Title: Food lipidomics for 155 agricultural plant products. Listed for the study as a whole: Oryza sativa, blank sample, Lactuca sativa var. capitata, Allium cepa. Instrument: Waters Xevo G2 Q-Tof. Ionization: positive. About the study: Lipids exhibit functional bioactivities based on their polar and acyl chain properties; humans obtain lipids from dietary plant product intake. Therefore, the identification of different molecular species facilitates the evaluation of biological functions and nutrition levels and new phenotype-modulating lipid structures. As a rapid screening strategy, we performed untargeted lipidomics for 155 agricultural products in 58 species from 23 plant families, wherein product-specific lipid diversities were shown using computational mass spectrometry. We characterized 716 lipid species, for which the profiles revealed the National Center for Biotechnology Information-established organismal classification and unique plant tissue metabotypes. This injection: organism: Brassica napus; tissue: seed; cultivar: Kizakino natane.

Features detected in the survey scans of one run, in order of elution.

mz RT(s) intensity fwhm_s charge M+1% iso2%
164.9619 705 5.9e2 2 - - -
1019.9527 705 4.7e2 3 - - -
418.2404 705 4.5e2 4 - - -
995.8977 705 7.8e2 4 - - -
820.7295 705 7.6e2 2 - - -
965.9241 705 6.6e2 3 - - -
393.2887 705 5.2e2 3 - - -
486.4313 705 3.4e2 1 - - -
226.1825 706 6.3e2 7 - - -
421.3268 706 6.2e2 2 - - -
824.7433 706 3.9e2 3 - - -
477.3670 706 1.0e3 3 - - -
996.8866 706 6.0e2 5 - - -
900.8169 706 5.1e2 3 - - -
980.9086 706 3.4e2 3 - - -
1057.9723 706 8.6e2 2 - - -
1021.9162 706 8.6e2 1 - - -
964.9259 706 7.0e2 1 - - -
156.1141 706 6.0e2 11 - - -
837.7718 706 4.6e2 2 - - -
1018.9370 706 1.5e3 1 - - -
338.3403 706 8.0e2 9 - - -
428.3806 706 7.4e2 2 - - -
822.7513 706 5.3e2 3 - - -
478.3630 706 5.3e2 2 - - -
163.1277 706 4.4e2 2 - - -
838.7456 706 3.3e2 1 - - -
449.3227 707 1.0e3 2 - - -
902.8091 707 8.2e2 6 - - -
123.9339 707 6.9e2 2 - - -
421.3180 707 6.9e2 3 - - -
198.1610 707 6.5e2 1 - - -
313.2765 707 5.2e2 2 - - -
441.2927 707 4.1e2 3 - - -
876.8024 707 3.9e2 2 - - -
993.9512 707 1.3e3 3 - - -
111.0940 707 4.8e2 1 - - -
327.0054 707 4.4e2 3 - - -
823.7505 707 3.6e2 1 - - -
1032.9817 707 1.1e3 3 - - -
193.1428 707 7.1e2 2 - - -
293.1736 707 6.9e2 5 - - -
309.2292 707 6.0e2 3 - - -
405.2667 707 3.9e2 3 - - -
157.1325 707 3.8e2 3 - - -
898.7751 708 7.0e2 4 1 53 -
782.7226 708 6.6e2 1 - - -
478.3807 708 4.6e2 3 - - -
127.1107 708 3.7e2 7 - - -
205.0876 708 3.3e2 8 - - -
848.7402 708 5.9e2 2 - - -
114.0881 708 5.8e2 3 - - -
226.1866 708 4.5e2 4 - - -
1022.8869 708 4.4e2 2 - - -
280.1653 708 4.0e2 2 - - -
517.2879 708 5.8e2 3 - - -
519.2957 708 5.1e2 3 - - -
267.1402 708 4.6e2 3 - - -
199.1682 708 4.2e2 2 - - -
780.7111 708 3.5e2 4 - - -
420.3106 708 1.8e3 3 - - -
207.1594 708 9.7e2 5 - - -
992.9766 708 8.0e2 3 - - -
293.1965 708 5.4e2 3 - - -
384.3534 708 3.5e2 2 - - -
397.2986 708 3.3e2 1 - - -
450.3441 709 6.3e2 2 - - -
193.1507 709 4.8e2 2 - - -
796.7283 709 4.4e2 4 - - -
164.9570 709 3.5e2 2 - - -
878.8021 709 3.4e2 3 - - -
811.7599 709 5.1e2 2 - - -
1017.8463 709 4.9e2 2 - - -
171.1273 709 4.4e2 3 - - -
157.0873 709 4.2e2 3 - - -
338.3543 709 3.8e2 6 - - -
371.3156 710 8.8e2 6 - - -
144.9823 710 5.2e2 8 - - -
1083.9975 710 3.9e2 4 - - -
1059.9576 710 3.7e2 4 1 43 -
838.7633 710 3.5e2 2 - - -
1058.9736 710 1.2e3 3 - - -
996.9072 710 5.3e2 3 - - -
768.6869 710 5.2e2 2 - - -
385.3426 710 3.7e2 3 - - -
901.7950 710 5.0e2 7 - - -
794.7252 711 5.4e2 6 - - -
346.2748 711 4.6e2 2 - - -
794.7017 711 3.4e2 3 - - -
795.7138 711 3.3e2 2 - - -
182.1931 711 3.3e2 5 - - -
418.2340 711 9.5e2 2 - - -
163.1325 711 5.7e2 7 - - -
836.7871 711 4.0e2 3 - - -
1019.9672 711 9.3e2 7 - - -
485.4177 711 4.4e2 4 - - -
1037.8841 711 3.8e2 5 - - -
824.7658 712 6.9e2 2 - - -
280.1604 712 4.0e2 5 - - -
1021.9067 712 9.0e2 6 - - -
